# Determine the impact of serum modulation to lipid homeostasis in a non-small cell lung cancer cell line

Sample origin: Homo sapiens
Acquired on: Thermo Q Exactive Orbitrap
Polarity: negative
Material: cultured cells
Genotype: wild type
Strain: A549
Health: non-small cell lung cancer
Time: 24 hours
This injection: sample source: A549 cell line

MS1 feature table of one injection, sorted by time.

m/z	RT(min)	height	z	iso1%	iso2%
1013.242	24.47	5.1e4	-	-	-
296.890	24.47	5.0e4	-	-	-
473.099	24.47	5.0e4	-	-	-
805.204	24.47	4.9e4	-	-	-
1069.209	24.47	4.7e4	-	-	-
930.243	24.47	4.7e4	-	-	-
783.145	24.48	6.9e4	-	-	-
373.066	24.48	4.4e4	-	-	-
655.161	24.49	7.2e4	1	57	-
495.479	24.49	5.0e4	-	-	-
582.143	24.49	4.6e4	-	-	-
933.195	24.50	5.7e4	-	-	-
969.214	24.50	5.5e4	-	-	-
655.119	24.50	5.4e4	-	-	-
507.121	24.50	5.3e4	-	-	-
469.104	24.50	4.8e4	-	-	-
1135.237	24.50	4.8e4	-	-	-
572.119	24.50	4.5e4	-	-	-
857.183	24.51	2.4e5	-	-	-
681.173	24.51	1.5e5	-	-	-
667.156	24.51	1.1e5	-	-	-
973.209	24.51	6.8e4	-	-	-
725.198	24.51	6.2e4	-	-	-
847.158	24.51	6.2e4	-	-	-
521.117	24.51	5.0e4	-	-	-
567.122	24.51	4.4e4	-	-	-
225.008	24.51	4.3e4	-	-	-
512.100	24.52	1.3e5	-	-	-
993.195	24.52	1.0e5	-	-	-
1121.282	24.52	7.1e4	-	-	-
841.186	24.52	6.9e4	-	-	-
634.153	24.52	6.1e4	-	-	-
923.210	24.52	6.1e4	-	-	-
789.212	24.52	5.5e4	-	-	-
231.932	24.52	5.4e4	-	-	-
1005.195	24.52	5.2e4	-	-	-
427.093	24.52	4.8e4	-	-	-
425.400	24.52	4.5e4	-	-	-
851.191	24.52	4.5e4	-	-	-
866.171	24.52	4.3e4	-	-	-
570.139	24.53	8.0e4	-	-	-
949.227	24.53	7.5e4	-	-	-
719.132	24.53	7.2e4	-	-	-
1185.295	24.53	7.0e4	-	-	-
825.194	24.53	6.9e4	-	-	-
723.163	24.53	4.4e4	-	-	-
811.177	24.54	5.7e4	-	-	-
1127.288	24.54	5.0e4	-	-	-
721.094	24.55	7.9e4	-	-	-
1178.253	24.55	4.5e4	-	-	-
621.622	24.56	6.1e4	-	-	-
941.182	24.57	7.4e4	-	-	-
853.227	24.57	4.5e4	-	-	-
639.151	24.58	2.6e5	-	-	-
921.195	24.58	2.0e5	-	-	-
997.209	24.58	6.0e4	-	-	-
802.156	24.58	4.7e4	-	-	-
661.185	24.58	4.7e4	-	-	-
553.144	24.59	1.0e5	-	-	-
661.145	24.59	5.6e4	-	-	-
1185.238	24.60	6.6e4	-	-	-
225.025	24.60	5.5e4	-	-	-
869.181	24.60	5.4e4	-	-	-
1174.239	24.61	4.9e4	-	-	-
802.216	24.61	4.7e4	-	-	-
747.162	24.62	6.4e4	-	-	-
1114.240	24.62	5.6e4	-	-	-
647.130	24.62	5.2e4	-	-	-
738.203	24.63	4.5e4	-	-	-
866.230	24.64	4.6e4	-	-	-
745.186	24.65	1.7e5	-	-	-
787.177	24.65	4.5e4	-	-	-
1033.227	24.65	4.4e4	-	-	-
808.222	24.66	5.5e4	-	-	-
709.167	24.67	5.0e4	-	-	-
945.170	24.69	6.0e4	-	-	-
485.100	24.69	4.6e4	-	-	-
1008.182	24.73	5.3e4	-	-	-
1073.198	24.74	5.4e4	-	-	-
1072.197	24.74	4.7e4	-	-	-
751.125	24.75	6.2e4	-	-	-
1017.216	24.75	5.9e4	-	-	-
1169.227	24.75	5.2e4	-	-	-
1164.230	24.75	4.4e4	-	-	-
924.207	24.76	6.3e4	-	-	-
1105.213	24.76	5.4e4	-	-	-
853.227	24.76	5.0e4	-	-	-
911.170	24.76	4.9e4	-	-	-
881.156	24.77	5.4e4	-	-	-
1036.204	24.77	4.5e4	-	-	-
1142.206	24.77	4.4e4	-	-	-
1051.236	24.77	4.3e4	-	-	-
953.204	24.79	6.7e4	-	-	-
606.116	24.79	4.9e4	-	-	-
817.142	24.80	4.7e4	-	-	-
1183.235	24.80	4.5e4	-	-	-
1199.220	24.83	6.5e4	-	-	-
860.193	24.83	5.0e4	-	-	-
796.179	24.83	4.3e4	-	-	-
810.199	24.85	5.0e4	-	-	-
1040.227	24.87	5.1e4	-	-	-
783.145	24.90	4.8e4	-	-	-
933.195	24.93	5.2e4	-	-	-
814.158	24.94	4.6e4	-	-	-
873.193	24.95	5.8e4	-	-	-
825.176	24.97	5.9e4	-	-	-
1119.222	24.97	5.7e4	-	-	-
461.100	24.97	5.0e4	-	-	-
1137.211	24.97	5.0e4	-	-	-
630.116	24.99	5.5e4	-	-	-
543.097	24.99	4.8e4	-	-	-
761.162	25.00	4.7e4	-	-	-
591.123	25.01	4.3e4	-	-	-
674.130	25.04	4.3e4	-	-	-
521.117	25.06	5.1e4	-	-	-
1078.193	25.06	4.6e4	-	-	-
911.170	25.07	4.7e4	-	-	-
602.130	25.08	4.9e4	-	-	-
787.177	25.09	4.4e4	-	-	-
1114.240	25.10	5.1e4	-	-	-
523.510	25.11	4.4e4	-	-	-
853.226	25.12	5.1e4	-	-	-
507.121	25.12	4.4e4	-	-	-
655.162	25.13	6.6e4	-	-	-
565.145	25.13	5.5e4	-	-	-
425.401	25.13	4.5e4	-	-	-
866.170	25.14	4.5e4	-	-	-
981.205	25.15	4.4e4	-	-	-
499.436	25.16	4.4e4	-	-	-
943.197	25.17	7.5e4	-	-	-
537.526	25.17	4.5e4	-	-	-
1051.237	25.18	5.0e4	-	-	-
1071.226	25.19	4.8e4	-	-	-
783.145	25.19	4.8e4	-	-	-
1047.242	25.20	5.0e4	-	-	-
647.130	25.21	5.1e4	-	-	-
225.025	25.21	4.4e4	-	-	-
634.153	25.22	4.5e4	-	-	-
866.231	25.23	4.4e4	-	-	-
811.177	25.24	5.0e4	-	-	-
1105.214	25.24	4.8e4	-	-	-
911.170	25.27	5.2e4	-	-	-
1127.289	25.27	4.7e4	-	-	-
723.163	25.27	4.4e4	-	-	-
524.136	25.28	4.5e4	-	-	-
649.653	25.29	4.8e4	-	-	-
951.244	25.30	4.4e4	-	-	-
913.137	25.30	4.6e4	-	-	-
1065.253	25.31	9.2e4	-	-	-
986.213	25.33	7.8e4	-	-	-
1005.195	25.33	5.7e4	-	-	-
997.210	25.33	4.6e4	-	-	-
802.156	25.36	4.8e4	-	-	-
296.890	25.36	4.4e4	-	-	-
1078.193	25.37	4.6e4	-	-	-
597.131	25.38	5.3e4	-	-	-
761.162	25.38	4.9e4	-	-	-
805.204	25.38	4.6e4	-	-	-
558.103	25.39	5.9e4	-	-	-
873.194	25.39	5.9e4	-	-	-
238.932	25.39	5.5e4	-	-	-
802.216	25.39	4.6e4	-	-	-
674.130	25.39	4.3e4	-	-	-
869.181	25.40	5.4e4	-	-	-
313.165	25.40	4.5e4	-	-	-
1013.242	25.41	5.2e4	-	-	-
969.214	25.41	4.8e4	-	-	-
987.224	25.41	4.5e4	-	-	-
630.116	25.45	5.3e4	-	-	-
1174.241	25.45	4.5e4	-	-	-
697.149	25.49	4.4e4	-	-	-
591.124	25.50	4.5e4	-	-	-
945.170	25.51	6.0e4	-	-	-
817.141	25.54	5.2e4	-	-	-
1008.183	25.54	4.6e4	-	-	-
976.214	25.55	4.4e4	-	-	-
881.156	25.56	5.2e4	-	-	-
810.198	25.56	5.2e4	-	-	-
1169.227	25.56	4.5e4	-	-	-
825.175	25.59	6.0e4	-	-	-
1183.236	25.59	5.5e4	-	-	-
1040.228	25.59	4.6e4	-	-	-
1174.244	25.60	6.1e4	-	-	-
1045.720	25.64	6.2e4	-	-	-
606.116	25.64	5.4e4	-	-	-
860.194	25.64	4.9e4	-	-	-
988.222	25.65	6.2e4	-	-	-
1009.183	25.65	6.1e4	-	-	-
1168.256	25.65	4.7e4	-	-	-
738.202	25.65	4.3e4	-	-	-
1137.212	25.66	5.1e4	-	-	-
866.230	25.67	4.7e4	-	-	-
913.137	25.67	4.4e4	-	-	-
933.195	25.68	5.3e4	-	-	-
811.177	25.68	5.0e4	-	-	-
231.932	25.69	5.3e4	-	-	-
802.216	25.71	4.5e4	-	-	-
609.113	25.72	1.5e5	-	-	-
1127.289	25.72	4.4e4	-	-	-
738.202	25.72	4.4e4	-	-	-
